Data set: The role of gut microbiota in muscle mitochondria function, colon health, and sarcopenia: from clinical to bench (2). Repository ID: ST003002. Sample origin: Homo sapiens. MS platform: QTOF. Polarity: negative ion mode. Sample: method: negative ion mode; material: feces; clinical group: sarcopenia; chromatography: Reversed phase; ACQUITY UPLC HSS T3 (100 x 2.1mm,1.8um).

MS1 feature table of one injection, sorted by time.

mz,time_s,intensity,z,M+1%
190.944,696,3.0e2,-,-
393.275,698,4.0e2,-,-
162.913,699,4.1e2,-,-
132.900,699,1.5e3,-,-
156.944,701,9.1e2,-,-
110.984,701,1.0e3,-,-
97.931,701,5.0e2,-,-
258.863,701,3.9e2,-,-
628.869,702,2.3e2,-,-
340.866,702,5.4e2,-,-
84.939,702,5.3e2,-,-
485.281,702,3.7e2,-,-
563.100,703,7.3e2,1,54
481.097,703,6.4e2,-,-
785.333,703,6.0e2,1,51
311.167,703,3.7e2,-,-
541.317,703,3.1e2,-,-
86.954,703,3.0e2,-,-
118.927,703,1.5e3,-,-
217.853,703,5.2e2,-,-
563.502,703,3.9e2,-,-
199.851,703,3.9e2,-,-
525.323,703,3.9e2,-,-
160.938,704,6.7e2,-,-
339.200,704,5.6e2,-,-
585.484,704,5.1e2,-,-
317.223,704,3.9e2,-,-
114.990,706,3.8e2,-,-
500.912,707,4.8e2,-,-
234.819,707,4.2e2,-,-
469.910,708,3.0e2,-,-
514.891,709,1.1e3,-,-
284.931,709,6.1e2,-,-
299.905,709,3.4e2,-,-
529.866,710,6.5e2,-,-
393.276,711,4.2e2,-,-
786.838,711,3.6e2,-,-
226.977,715,8.5e2,-,-
249.963,716,4.3e2,-,-
393.892,717,1.3e3,-,-
983.990,717,3.0e2,-,-
650.865,718,5.4e2,-,-
113.989,720,1.7e3,-,-
520.908,722,9.6e2,-,-
204.970,722,5.8e2,-,-
114.990,722,3.7e2,-,-
1036.991,724,6.4e2,-,-
103.977,724,1.2e3,-,-
201.906,724,1.1e3,-,-
119.947,724,9.5e2,-,-
197.962,724,9.3e2,-,-
485.280,724,5.3e2,-,-
114.949,725,1.7e3,-,-
156.944,725,7.8e2,-,-
97.931,725,5.8e2,-,-
366.224,725,4.7e2,-,-
79.958,725,4.3e2,-,-
84.938,725,3.6e2,-,-
118.969,725,3.7e2,-,-
101.002,726,1.2e3,-,-
389.266,726,8.6e2,-,-
138.019,726,4.9e2,-,-
467.277,726,2.8e2,-,-
527.255,726,9.4e2,-,-
255.232,726,4.7e2,-,-
279.232,727,4.8e2,-,-
493.291,727,3.1e2,-,-
381.008,727,1.5e3,-,-
463.010,727,7.8e2,-,-
283.260,727,3.6e2,-,-
365.031,728,8.6e2,-,-
465.303,728,8.0e2,-,-
395.274,728,7.5e2,-,-
439.236,728,6.5e2,-,-
538.995,728,6.2e2,-,-
501.025,729,1.5e3,-,-
441.017,729,1.3e3,-,-
157.035,729,1.1e3,-,-
599.005,729,9.1e2,-,-
756.993,729,6.8e2,-,-
696.981,729,4.3e2,-,-
412.986,729,3.7e2,-,-
674.990,729,1.3e3,-,-
618.975,729,4.4e2,-,-
352.942,729,4.2e2,-,-
774.970,729,4.2e2,-,-
832.978,729,4.2e2,-,-
772.970,730,1.3e3,-,-
848.956,730,1.1e3,-,-
536.972,730,1.1e3,1,26
694.961,730,7.3e2,-,-
554.946,730,7.0e2,-,-
930.959,730,3.7e2,-,-
472.968,730,2.9e2,-,-
708.940,730,1.2e3,-,-
156.982,730,8.0e2,-,-
710.937,730,7.3e2,-,-
129.024,730,6.1e2,-,-
866.929,730,5.7e2,-,-
792.940,730,4.0e2,-,-
217.959,730,4.0e2,-,-
634.952,730,3.8e2,-,-
202.988,730,3.1e2,-,-
712.936,730,3.1e2,-,-
632.955,731,9.2e2,-,-
790.943,731,9.1e2,-,-
174.992,731,8.5e2,-,-
414.929,731,7.7e2,-,-
238.969,731,7.2e2,-,-
568.925,731,6.2e2,-,-
650.930,731,5.6e2,-,-
388.888,731,5.1e2,-,-
570.920,731,4.5e2,-,-
428.963,731,4.1e2,-,-
588.894,731,4.1e2,-,-
728.909,731,3.7e2,-,-
474.967,731,9.6e2,-,-
212.927,731,8.9e2,-,-
175.963,731,8.8e2,-,-
368.922,731,8.5e2,-,-
370.919,731,7.5e2,-,-
386.891,731,6.5e2,-,-
396.957,731,6.0e2,-,-
334.974,731,5.9e2,-,-
177.957,731,4.8e2,-,-
221.024,731,3.2e2,-,-
176.985,732,6.8e2,-,-
413.912,732,6.1e2,-,-
263.035,732,3.8e2,-,-
181.072,732,3.3e2,-,-
237.950,732,1.3e3,-,-
270.974,732,9.0e2,-,-
131.973,732,5.8e2,-,-
476.962,732,3.9e2,-,-
239.945,732,3.8e2,-,-
316.978,733,4.8e2,-,-
216.924,733,4.8e2,-,-
231.978,733,4.3e2,-,-
210.931,734,1.4e3,-,-
190.979,734,4.9e2,-,-
370.891,734,4.3e2,-,-
101.002,734,4.0e2,-,-
364.937,734,3.0e2,-,-
204.000,735,8.6e2,-,-
361.988,735,7.2e2,-,-
381.958,735,4.4e2,-,-
346.878,735,3.2e2,-,-
379.961,735,8.9e2,-,-
346.011,735,4.4e2,-,-
255.232,735,3.3e2,-,-
434.919,736,2.9e2,-,-
352.917,736,9.2e2,-,-
103.977,736,5.8e2,-,-
372.885,736,5.0e2,-,-
650.866,736,2.8e2,-,-
61.989,737,1.1e3,-,-
214.896,737,5.9e2,-,-
213.905,737,5.8e2,-,-
350.947,737,4.9e2,-,-
143.991,737,2.9e2,-,-
188.883,737,5.7e2,-,-
129.870,737,5.1e2,-,-
215.901,737,4.6e2,-,-
279.233,737,4.5e2,-,-
276.931,738,6.1e2,-,-
274.917,738,6.2e2,-,-
186.886,738,4.9e2,-,-
178.951,738,4.0e2,-,-
240.924,739,9.8e2,-,-
206.974,739,5.6e2,-,-
212.902,739,5.5e2,-,-
148.968,739,5.2e2,-,-
146.966,739,1.4e3,-,-
150.938,739,4.9e2,-,-
159.940,739,4.3e2,-,-
167.904,739,3.3e2,-,-
145.865,740,1.1e3,-,-
191.858,740,8.0e2,-,-
179.910,740,5.9e2,-,-
134.867,740,5.3e2,-,-
168.834,740,4.1e2,-,-
193.854,740,3.5e2,-,-
177.913,740,1.3e3,-,-
189.861,740,1.2e3,-,-
194.955,740,1.1e3,-,-
216.881,740,7.3e2,-,-
141.937,740,6.9e2,-,-
170.833,740,5.7e2,-,-
218.876,740,4.6e2,-,-
147.861,740,3.6e2,-,-
245.895,740,3.6e2,-,-
168.913,742,1.0e3,-,-
172.881,742,6.2e2,-,-
136.892,742,1.2e3,-,-
166.835,742,1.0e3,-,-
92.929,742,6.2e2,-,-
94.981,742,6.0e2,-,-
170.910,742,5.7e2,-,-
146.866,742,5.7e2,-,-
163.839,742,4.4e2,-,-
270.809,742,4.2e2,-,-
154.869,742,3.6e2,-,-
250.873,742,2.9e2,-,-
193.815,743,1.3e3,-,-
158.847,743,8.2e2,-,-
171.889,743,8.1e2,-,-
97.932,743,7.5e2,-,-
955.968,743,7.5e2,-,-
144.870,743,5.9e2,-,-
198.808,743,5.6e2,-,-
173.886,743,4.8e2,-,-
196.811,743,4.6e2,-,-
208.825,743,3.9e2,-,-
200.905,743,3.9e2,-,-
94.926,743,3.7e2,-,-
253.846,743,3.6e2,-,-
190.853,743,1.0e3,-,-
295.737,743,2.8e2,-,-
216.854,744,7.7e2,-,-
110.984,744,2.9e2,-,-
297.732,744,2.8e2,-,-
198.907,745,1.1e3,-,-
241.793,745,7.3e2,-,-
157.863,745,4.7e2,-,-
280.866,745,3.9e2,-,-
277.892,745,3.0e2,-,-
197.903,745,1.5e3,-,-
245.895,745,9.0e2,-,-
217.869,745,6.1e2,-,-
201.905,745,4.2e2,-,-
218.875,745,4.0e2,-,-
161.914,745,3.7e2,-,-
292.895,745,3.2e2,-,-
180.831,745,3.0e2,-,-
257.924,745,2.8e2,-,-
222.952,746,1.3e3,-,-
115.921,746,5.4e2,-,-
216.907,746,2.9e2,-,-
981.016,746,2.5e2,-,-
211.946,746,5.3e2,-,-
259.816,747,6.7e2,-,-
141.017,747,4.6e2,-,-
170.910,747,3.7e2,-,-
274.918,747,3.2e2,-,-
243.790,748,5.2e2,-,-
201.834,748,4.5e2,-,-
141.937,748,3.8e2,-,-
150.938,748,3.4e2,-,-
279.233,750,3.4e2,-,-
253.845,750,3.2e2,-,-
94.981,750,2.5e2,-,-
295.735,751,2.4e2,-,-
148.968,752,3.4e2,-,-
179.842,752,8.4e2,-,-
226.825,753,3.4e2,-,-
195.933,753,1.2e3,-,-
189.859,754,2.9e2,-,-
119.947,754,4.3e2,-,-
297.732,754,3.0e2,-,-
157.863,754,2.8e2,-,-
146.966,755,1.2e3,-,-
249.978,755,4.1e2,-,-
92.929,755,2.6e2,-,-
143.865,755,1.6e3,-,-
181.839,755,3.6e2,-,-
223.848,756,8.7e2,-,-
201.889,756,4.6e2,-,-
189.957,756,3.1e2,-,-
145.863,756,3.6e2,-,-
184.884,756,3.1e2,-,-
122.894,757,5.1e2,-,-
177.845,757,9.5e2,-,-
127.871,757,5.5e2,-,-
181.937,757,3.4e2,-,-
125.874,758,6.4e2,-,-
983.990,759,3.4e2,-,-
163.839,759,2.7e2,-,-
196.885,760,6.1e2,-,-
257.924,761,4.2e2,-,-
272.828,761,4.3e2,-,-
336.857,762,5.9e2,-,-
179.882,762,9.3e2,-,-
115.921,762,3.9e2,-,-
200.945,762,3.6e2,-,-
488.739,762,3.4e2,-,-
195.877,762,3.0e2,-,-
368.790,763,6.2e2,-,-
450.790,763,3.8e2,-,-
260.874,763,3.8e2,-,-
352.823,763,1.1e3,-,-
218.887,763,4.7e2,-,-
472.771,763,3.2e2,-,-
243.844,764,7.3e2,-,-
196.924,764,3.9e2,-,-
81.954,764,1.5e3,-,-
151.887,764,1.4e3,-,-
314.874,764,6.1e2,-,-
346.814,764,5.1e2,-,-
265.918,764,3.0e2,-,-
386.759,764,3.0e2,-,-
178.952,765,1.2e3,-,-
150.938,765,7.7e2,-,-
152.917,765,6.5e2,-,-
374.805,765,5.7e2,-,-
166.910,765,8.2e2,-,-
384.760,765,4.7e2,-,-
218.905,765,4.7e2,-,-
183.877,765,4.2e2,-,-
1036.994,765,2.4e2,-,-
251.846,766,3.5e2,-,-
503.701,766,4.9e2,-,-
212.901,767,5.0e2,-,-
249.840,767,4.6e2,-,-
345.808,767,3.5e2,-,-
80.957,767,3.7e2,-,-
390.772,768,3.8e2,-,-
332.837,768,3.4e2,-,-
245.843,768,4.0e2,-,-
238.888,769,6.2e2,-,-
200.945,769,3.1e2,-,-
329.841,769,7.6e2,-,-
226.824,769,4.5e2,-,-
95.952,769,2.9e2,-,-
367.788,770,7.4e2,-,-
383.755,770,2.3e2,-,-
199.763,771,4.3e2,-,-
389.769,771,6.3e2,-,-
287.831,771,5.8e2,-,-
209.902,771,2.9e2,-,-
205.853,771,2.9e2,-,-
180.831,772,4.9e2,-,-
279.232,772,2.9e2,-,-
270.829,773,1.0e3,-,-
196.925,773,3.9e2,-,-
157.863,774,3.7e2,-,-
181.937,774,2.9e2,-,-
162.806,774,6.2e2,-,-
218.906,774,2.8e2,-,-
168.912,775,3.4e2,-,-
514.892,775,3.2e2,-,-
405.827,776,4.2e2,-,-
305.797,779,5.1e2,-,-
223.822,779,3.9e2,-,-
203.857,779,4.3e2,-,-
87.926,779,3.9e2,-,-
390.774,779,2.6e2,-,-
178.963,780,4.8e2,-,-
249.842,780,4.8e2,-,-
216.878,780,3.4e2,-,-
100.926,780,2.5e2,-,-
275.823,780,2.8e2,-,-
145.863,782,2.9e2,-,-
181.938,783,3.0e2,-,-
981.015,783,2.8e2,-,-
124.891,784,4.3e2,-,-
955.968,784,3.0e2,-,-
249.839,785,3.4e2,-,-
326.753,785,2.9e2,-,-
255.822,787,3.4e2,-,-
181.937,788,3.5e2,-,-
199.763,789,3.2e2,-,-
1036.993,790,2.5e2,-,-
139.873,790,2.5e2,-,-
255.821,791,3.3e2,-,-
209.948,792,2.8e2,-,-
168.913,793,3.6e2,-,-
983.991,794,3.8e2,-,-
257.819,794,4.2e2,-,-
273.827,796,2.7e2,-,-
223.822,796,4.3e2,-,-
305.879,798,2.4e2,-,-
247.866,799,4.3e2,-,-
389.769,799,2.9e2,-,-
216.879,799,2.5e2,-,-
178.961,799,3.0e2,-,-
255.822,800,2.9e2,-,-
228.907,800,2.7e2,-,-
195.906,802,4.2e2,-,-
172.881,803,2.7e2,-,-
149.917,803,2.5e2,-,-
204.863,804,3.6e2,-,-
279.232,804,2.8e2,-,-
216.878,806,2.4e2,-,-
113.989,807,3.3e2,-,-
257.819,807,3.2e2,-,-
200.945,807,2.7e2,-,-
276.931,808,2.7e2,-,-
275.824,808,2.6e2,-,-
217.860,810,3.1e2,-,-
157.863,811,3.1e2,-,-
223.822,812,3.3e2,-,-
393.892,813,4.7e2,-,-
117.020,814,3.5e2,-,-
955.966,814,3.1e2,-,-
268.952,814,2.6e2,-,-
1036.990,815,3.2e2,-,-
247.866,815,2.9e2,-,-
204.863,816,3.7e2,-,-
255.821,817,4.0e2,-,-
168.914,817,2.9e2,-,-
